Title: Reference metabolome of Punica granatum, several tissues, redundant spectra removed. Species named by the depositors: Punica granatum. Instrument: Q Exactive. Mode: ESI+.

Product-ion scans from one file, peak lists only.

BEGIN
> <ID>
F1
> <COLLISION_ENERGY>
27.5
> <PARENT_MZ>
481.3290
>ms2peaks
m/z 55.055: 7
m/z 59.050: 7
m/z 67.055: 10
m/z 69.071: 5
m/z 70.897: 12
m/z 81.070: 15
m/z 93.071: 7
m/z 95.086: 11
m/z 107.086: 9
m/z 109.102: 9
m/z 121.102: 5
m/z 131.024: 5
m/z 147.117: 6
m/z 157.101: 6
m/z 168.023: 5
m/z 402.334: 5
m/z 481.330: 999
END

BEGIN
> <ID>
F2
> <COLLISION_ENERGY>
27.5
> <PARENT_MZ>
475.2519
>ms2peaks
m/z 55.055: 8
m/z 67.055: 7
m/z 79.055: 10
m/z 81.071: 10
m/z 91.055: 7
m/z 93.070: 12
m/z 95.086: 8
m/z 97.029: 6
m/z 101.009: 6
m/z 105.070: 8
m/z 107.086: 6
m/z 119.019: 9
m/z 131.019: 6
m/z 145.035: 8
m/z 155.019: 9
m/z 157.035: 7
m/z 165.091: 8
m/z 173.029: 7
m/z 361.206: 17
m/z 383.222: 9
m/z 445.230: 8
m/z 475.252: 999
END

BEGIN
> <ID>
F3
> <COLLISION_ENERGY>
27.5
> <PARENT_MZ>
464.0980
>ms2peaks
m/z 404.077: 999
m/z 405.079: 21
m/z 422.088: 29
m/z 464.098: 114
END

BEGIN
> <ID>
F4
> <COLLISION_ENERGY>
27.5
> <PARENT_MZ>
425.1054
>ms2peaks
m/z 51.934: 5
m/z 67.888: 5
m/z 71.045: 5
m/z 72.081: 5
m/z 84.082: 6
m/z 85.029: 11
m/z 106.066: 6
m/z 108.081: 6
m/z 124.076: 7
m/z 134.060: 5
m/z 136.077: 5
m/z 152.071: 9
m/z 201.111: 6
m/z 215.090: 10
m/z 244.059: 6
m/z 245.064: 16
m/z 262.072: 8
m/z 262.106: 9
m/z 263.019: 6
m/z 263.074: 9
m/z 263.111: 14
m/z 425.106: 999
END

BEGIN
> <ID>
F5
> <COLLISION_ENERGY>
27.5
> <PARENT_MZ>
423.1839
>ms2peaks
m/z 69.609: 23
m/z 261.131: 128
m/z 423.184: 999
END

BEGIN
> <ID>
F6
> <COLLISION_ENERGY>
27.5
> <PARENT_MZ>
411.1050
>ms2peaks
m/z 85.029: 155
m/z 109.029: 152
m/z 124.112: 471
m/z 175.903: 177
m/z 207.029: 189
m/z 247.080: 358
m/z 248.081: 233
m/z 249.039: 435
m/z 249.086: 158
m/z 263.142: 180
m/z 315.013: 339
m/z 411.104: 999
END

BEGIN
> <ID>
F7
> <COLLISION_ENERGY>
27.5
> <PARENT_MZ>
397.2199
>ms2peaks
m/z 57.022: 5
m/z 67.055: 6
m/z 69.034: 5
m/z 69.071: 5
m/z 81.070: 9
m/z 85.029: 8
m/z 95.086: 9
m/z 97.029: 5
m/z 105.070: 8
m/z 109.101: 6
m/z 119.086: 8
m/z 121.065: 6
m/z 121.101: 6
m/z 133.101: 10
m/z 137.060: 5
m/z 143.086: 5
m/z 203.053: 6
m/z 235.169: 5
m/z 280.929: 5
m/z 397.220: 999
END

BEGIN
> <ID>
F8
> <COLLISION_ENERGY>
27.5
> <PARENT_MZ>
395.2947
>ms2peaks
m/z 79.055: 285
m/z 81.071: 502
m/z 91.055: 269
m/z 93.071: 428
m/z 95.086: 651
m/z 105.070: 815
m/z 107.086: 717
m/z 109.102: 306
m/z 119.086: 799
m/z 121.101: 341
m/z 131.086: 326
m/z 133.101: 601
m/z 135.117: 326
m/z 145.101: 326
m/z 147.117: 493
m/z 159.117: 999
m/z 161.096: 399
m/z 161.133: 893
m/z 189.164: 419
m/z 203.179: 263
m/z 349.289: 313
m/z 395.292: 918
END

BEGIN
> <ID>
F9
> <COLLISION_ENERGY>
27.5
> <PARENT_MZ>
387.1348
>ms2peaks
m/z 82.998: 24
m/z 98.976: 26
m/z 101.009: 228
m/z 119.019: 243
m/z 133.035: 38
m/z 139.024: 39
m/z 143.019: 77
m/z 145.034: 69
m/z 157.035: 247
m/z 161.029: 62
m/z 163.046: 45
m/z 175.045: 84
m/z 181.055: 25
m/z 182.997: 45
m/z 201.007: 44
m/z 205.056: 105
m/z 223.066: 323
m/z 241.077: 54
m/z 265.077: 89
m/z 279.093: 86
m/z 285.048: 34
m/z 387.135: 999
END

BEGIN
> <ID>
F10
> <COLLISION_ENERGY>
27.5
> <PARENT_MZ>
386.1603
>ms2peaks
m/z 69.954: 20
m/z 70.066: 999
m/z 119.050: 21
m/z 121.065: 25
m/z 123.044: 110
m/z 147.044: 61
m/z 149.060: 55
m/z 153.018: 42
m/z 165.055: 39
m/z 177.055: 544
m/z 224.128: 24
m/z 234.113: 41
m/z 329.102: 114
m/z 386.160: 337
END

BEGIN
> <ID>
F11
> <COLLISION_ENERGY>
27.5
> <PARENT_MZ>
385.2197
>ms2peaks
m/z 79.055: 5
m/z 105.070: 5
m/z 137.059: 5
m/z 149.023: 5
m/z 307.098: 6
m/z 385.220: 999
END

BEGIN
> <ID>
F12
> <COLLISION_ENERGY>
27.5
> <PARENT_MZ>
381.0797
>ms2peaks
m/z 158.907: 90
m/z 213.788: 74
m/z 240.917: 73
m/z 381.079: 999
END

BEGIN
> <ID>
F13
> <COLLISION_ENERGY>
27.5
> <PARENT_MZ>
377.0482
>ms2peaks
m/z 85.029: 76
m/z 101.008: 67
m/z 119.019: 103
m/z 131.019: 92
m/z 132.162: 44
m/z 145.035: 55
m/z 155.019: 65
m/z 157.035: 80
m/z 161.030: 75
m/z 173.030: 51
m/z 184.994: 47
m/z 195.014: 79
m/z 213.025: 132
m/z 225.025: 50
m/z 231.036: 78
m/z 275.025: 149
m/z 317.036: 56
m/z 367.943: 52
m/z 377.048: 999
END

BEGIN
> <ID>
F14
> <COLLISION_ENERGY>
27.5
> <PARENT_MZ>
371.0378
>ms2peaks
m/z 70.045: 311
m/z 101.009: 214
m/z 119.019: 248
m/z 133.035: 70
m/z 145.034: 95
m/z 157.035: 169
m/z 167.019: 162
m/z 185.030: 999
m/z 203.040: 146
m/z 209.029: 88
m/z 223.066: 297
m/z 227.041: 213
m/z 241.076: 76
m/z 251.041: 100
m/z 263.039: 187
m/z 265.080: 84
m/z 293.071: 111
m/z 305.071: 196
m/z 311.059: 646
m/z 323.083: 117
m/z 353.093: 345
m/z 357.684: 73
END

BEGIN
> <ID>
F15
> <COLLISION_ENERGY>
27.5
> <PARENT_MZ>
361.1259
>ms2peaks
m/z 69.034: 85
m/z 81.034: 38
m/z 85.029: 103
m/z 97.029: 39
m/z 98.976: 44
m/z 101.009: 45
m/z 119.019: 60
m/z 122.060: 32
m/z 124.113: 64
m/z 127.039: 92
m/z 153.018: 82
m/z 157.034: 48
m/z 194.070: 43
m/z 195.072: 45
m/z 202.059: 39
m/z 205.055: 47
m/z 239.042: 42
m/z 277.034: 43
m/z 281.081: 46
m/z 303.012: 48
m/z 361.126: 999
END

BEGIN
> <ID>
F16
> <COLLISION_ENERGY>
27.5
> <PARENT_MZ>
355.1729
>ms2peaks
m/z 69.034: 8
m/z 76.932: 5
m/z 81.071: 7
m/z 85.029: 5
m/z 91.055: 10
m/z 93.070: 7
m/z 98.976: 7
m/z 105.070: 7
m/z 119.049: 6
m/z 121.102: 7
m/z 123.118: 5
m/z 137.060: 15
m/z 193.050: 17
m/z 193.086: 9
m/z 323.090: 6
m/z 332.008: 11
m/z 355.173: 999
END

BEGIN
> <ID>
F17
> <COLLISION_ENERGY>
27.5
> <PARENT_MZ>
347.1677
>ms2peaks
m/z 69.581: 14
m/z 185.114: 21
m/z 347.168: 999
END

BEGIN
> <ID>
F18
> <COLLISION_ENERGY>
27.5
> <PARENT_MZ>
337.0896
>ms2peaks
m/z 59.931: 22
m/z 64.017: 21
m/z 78.904: 21
m/z 96.880: 21
m/z 155.017: 27
m/z 158.827: 25
m/z 337.086: 999
END

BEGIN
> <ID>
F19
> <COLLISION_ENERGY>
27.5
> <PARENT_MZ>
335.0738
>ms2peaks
m/z 51.905: 231
m/z 69.958: 999
m/z 85.029: 265
m/z 98.985: 380
m/z 123.056: 388
m/z 123.890: 261
m/z 276.027: 257
m/z 292.981: 280
m/z 303.013: 816
m/z 317.074: 261
m/z 320.344: 261
END

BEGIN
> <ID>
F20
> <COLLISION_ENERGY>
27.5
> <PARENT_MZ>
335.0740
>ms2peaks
m/z 60.175: 64
m/z 71.090: 146
m/z 111.746: 68
m/z 220.486: 87
m/z 274.874: 66
m/z 335.073: 999
END

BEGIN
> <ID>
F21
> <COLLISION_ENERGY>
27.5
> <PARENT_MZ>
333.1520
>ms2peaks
m/z 98.985: 11
m/z 171.100: 20
m/z 171.121: 9
m/z 213.132: 5
m/z 333.152: 999
END

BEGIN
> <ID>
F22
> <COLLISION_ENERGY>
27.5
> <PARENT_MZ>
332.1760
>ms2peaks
m/z 69.786: 20
m/z 332.176: 999
END

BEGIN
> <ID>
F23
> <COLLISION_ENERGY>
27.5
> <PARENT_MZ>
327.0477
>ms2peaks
m/z 93.110: 24
m/z 273.299: 24
m/z 327.048: 999
END

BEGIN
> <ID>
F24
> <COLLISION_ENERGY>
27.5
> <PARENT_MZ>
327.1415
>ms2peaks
m/z 70.989: 8
m/z 98.985: 244
m/z 165.090: 6
m/z 174.992: 30
m/z 182.049: 7
m/z 208.029: 9
m/z 327.142: 999
END

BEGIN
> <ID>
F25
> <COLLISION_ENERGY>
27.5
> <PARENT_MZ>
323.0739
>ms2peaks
m/z 51.141: 52
m/z 68.676: 58
m/z 71.130: 158
m/z 88.186: 66
m/z 91.488: 60
m/z 118.138: 63
m/z 173.823: 52
m/z 323.075: 999
END

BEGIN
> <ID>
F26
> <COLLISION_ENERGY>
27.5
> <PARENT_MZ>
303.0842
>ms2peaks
m/z 69.034: 83
m/z 70.029: 188
m/z 70.033: 116
m/z 101.009: 256
m/z 119.019: 175
m/z 124.113: 137
m/z 138.964: 140
m/z 143.020: 94
m/z 145.034: 81
m/z 156.975: 633
m/z 157.036: 110
m/z 174.985: 318
m/z 180.974: 237
m/z 186.077: 108
m/z 194.991: 159
m/z 198.985: 999
m/z 200.984: 81
m/z 205.057: 140
m/z 213.001: 568
m/z 216.997: 113
m/z 225.002: 86
m/z 285.023: 183
END

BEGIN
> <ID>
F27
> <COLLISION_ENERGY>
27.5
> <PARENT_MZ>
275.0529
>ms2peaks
m/z 69.960: 906
m/z 85.029: 323
m/z 87.910: 229
m/z 194.072: 289
m/z 266.078: 340
m/z 275.053: 999
END

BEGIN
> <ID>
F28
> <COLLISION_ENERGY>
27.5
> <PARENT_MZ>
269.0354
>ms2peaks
m/z 102.009: 22
m/z 103.006: 25
m/z 119.019: 30
m/z 120.020: 42
m/z 121.017: 56
m/z 161.997: 24
m/z 179.007: 86
m/z 180.008: 158
m/z 204.008: 26
m/z 220.040: 27
m/z 221.018: 74
m/z 222.019: 216
m/z 228.008: 24
m/z 245.018: 22
m/z 246.019: 128
m/z 263.029: 141
m/z 264.030: 999
m/z 265.027: 41
END

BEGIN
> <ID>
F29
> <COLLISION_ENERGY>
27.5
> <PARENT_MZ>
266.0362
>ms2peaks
m/z 101.009: 45
m/z 119.019: 117
m/z 137.030: 21
m/z 158.999: 26
m/z 177.010: 242
m/z 201.009: 24
m/z 217.041: 37
m/z 219.020: 271
m/z 225.008: 23
m/z 243.020: 134
m/z 261.031: 999
m/z 262.032: 20
END

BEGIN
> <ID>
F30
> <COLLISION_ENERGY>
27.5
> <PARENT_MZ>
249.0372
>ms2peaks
m/z 86.053: 56
m/z 119.019: 109
m/z 227.937: 56
m/z 249.038: 999
END

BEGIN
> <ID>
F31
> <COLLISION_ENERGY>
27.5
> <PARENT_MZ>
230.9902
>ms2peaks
m/z 70.066: 767
m/z 88.040: 581
m/z 97.990: 365
m/z 116.071: 999
m/z 119.019: 630
m/z 145.035: 414
m/z 153.993: 358
m/z 189.025: 754
m/z 196.060: 537
END

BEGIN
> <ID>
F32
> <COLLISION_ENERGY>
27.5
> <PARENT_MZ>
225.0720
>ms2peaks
m/z 70.046: 80
m/z 82.998: 38
m/z 101.009: 519
m/z 119.019: 976
m/z 124.024: 33
m/z 134.999: 32
m/z 137.030: 138
m/z 140.988: 52
m/z 142.035: 253
m/z 158.999: 155
m/z 160.045: 43
m/z 161.030: 114
m/z 177.010: 924
m/z 178.010: 54
m/z 179.040: 124
m/z 182.998: 32
m/z 184.046: 35
m/z 201.009: 80
m/z 201.025: 33
m/z 217.041: 111
m/z 219.020: 999
m/z 220.021: 118
END

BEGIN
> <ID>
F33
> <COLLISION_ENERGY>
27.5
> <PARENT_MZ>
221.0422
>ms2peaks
m/z 50.128: 511
m/z 54.238: 456
m/z 64.805: 472
m/z 68.897: 486
m/z 70.770: 999
m/z 70.773: 639
m/z 75.973: 460
m/z 90.492: 516
m/z 106.562: 499
END

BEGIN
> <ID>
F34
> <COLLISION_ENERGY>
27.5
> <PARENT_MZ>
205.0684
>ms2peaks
m/z 96.919: 10
m/z 99.954: 9
m/z 102.960: 9
m/z 165.103: 9
m/z 205.068: 999
END

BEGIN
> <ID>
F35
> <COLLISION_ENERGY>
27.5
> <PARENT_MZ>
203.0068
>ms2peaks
m/z 70.034: 23
m/z 120.954: 37
m/z 138.964: 239
m/z 147.969: 31
m/z 156.975: 783
m/z 161.980: 86
m/z 168.983: 22
m/z 174.985: 354
m/z 179.991: 999
m/z 198.002: 498
END

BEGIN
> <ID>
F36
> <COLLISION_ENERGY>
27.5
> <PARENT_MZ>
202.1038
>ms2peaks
m/z 55.055: 431
m/z 56.966: 281
m/z 57.071: 146
m/z 69.071: 508
m/z 71.086: 50
m/z 83.086: 146
m/z 84.960: 42
m/z 97.102: 131
m/z 98.976: 999
m/z 110.976: 59
m/z 116.986: 524
m/z 128.023: 79
m/z 128.986: 65
m/z 134.997: 178
m/z 143.002: 46
m/z 146.996: 46
m/z 158.997: 273
m/z 161.012: 46
m/z 170.997: 94
m/z 177.007: 292
m/z 189.007: 51
m/z 193.099: 96
END

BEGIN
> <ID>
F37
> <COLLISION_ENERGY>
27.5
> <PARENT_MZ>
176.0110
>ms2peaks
m/z 130.098: 25
m/z 132.021: 999
m/z 176.011: 196
END

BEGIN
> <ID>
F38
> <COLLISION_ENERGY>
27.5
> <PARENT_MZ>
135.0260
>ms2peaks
m/z 55.019: 113
m/z 56.966: 690
m/z 57.034: 46
m/z 74.976: 43
m/z 75.010: 41
m/z 79.055: 122
m/z 88.000: 51
m/z 89.008: 45
m/z 91.055: 69
m/z 93.071: 56
m/z 94.000: 39
m/z 97.005: 195
m/z 98.013: 75
m/z 98.976: 239
m/z 103.005: 100
m/z 106.010: 112
m/z 107.050: 64
m/z 107.086: 80
m/z 112.010: 626
m/z 116.986: 102
m/z 121.016: 999
m/z 128.986: 59
END

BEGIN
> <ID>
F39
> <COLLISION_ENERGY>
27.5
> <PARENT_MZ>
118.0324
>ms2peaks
m/z 54.035: 22
m/z 70.030: 999
m/z 72.082: 24
m/z 73.011: 37
m/z 74.007: 45
m/z 75.027: 37
m/z 76.934: 42
m/z 91.055: 25
m/z 118.032: 110
END

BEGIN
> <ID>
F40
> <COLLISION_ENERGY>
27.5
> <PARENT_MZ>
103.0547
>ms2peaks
m/z 51.024: 31
m/z 53.040: 219
m/z 55.019: 9
m/z 56.966: 17
m/z 60.958: 8
m/z 66.919: 6
m/z 76.935: 6
m/z 77.039: 50
m/z 81.034: 17
m/z 89.074: 10
m/z 89.971: 5
m/z 95.050: 218
m/z 103.055: 999
END

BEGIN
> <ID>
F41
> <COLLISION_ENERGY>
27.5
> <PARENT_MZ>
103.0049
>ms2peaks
m/z 56.966: 999
m/z 60.959: 46
m/z 61.029: 62
m/z 71.014: 121
m/z 71.953: 28
m/z 72.995: 23
m/z 74.976: 55
m/z 82.000: 208
m/z 85.029: 75
m/z 86.976: 22
m/z 91.005: 512
m/z 100.010: 124
END

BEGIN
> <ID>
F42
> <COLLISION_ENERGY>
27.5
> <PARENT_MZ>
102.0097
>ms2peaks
m/z 53.039: 58
m/z 56.050: 282
m/z 56.966: 990
m/z 58.066: 45
m/z 60.045: 52
m/z 60.952: 213
m/z 60.959: 999
m/z 60.996: 104
m/z 70.013: 73
m/z 71.030: 44
m/z 74.025: 81
m/z 74.061: 156
m/z 74.097: 41
m/z 79.007: 86
m/z 79.019: 343
m/z 82.015: 57
m/z 84.012: 359
m/z 84.045: 73
m/z 84.081: 54
m/z 85.029: 234
m/z 88.024: 146
m/z 100.025: 218
END

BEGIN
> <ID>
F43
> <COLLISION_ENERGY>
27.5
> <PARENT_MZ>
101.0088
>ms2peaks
m/z 56.966: 75
m/z 58.020: 39
m/z 68.027: 45
m/z 76.962: 39
m/z 82.998: 89
m/z 83.015: 274
m/z 83.050: 43
m/z 101.009: 999
END
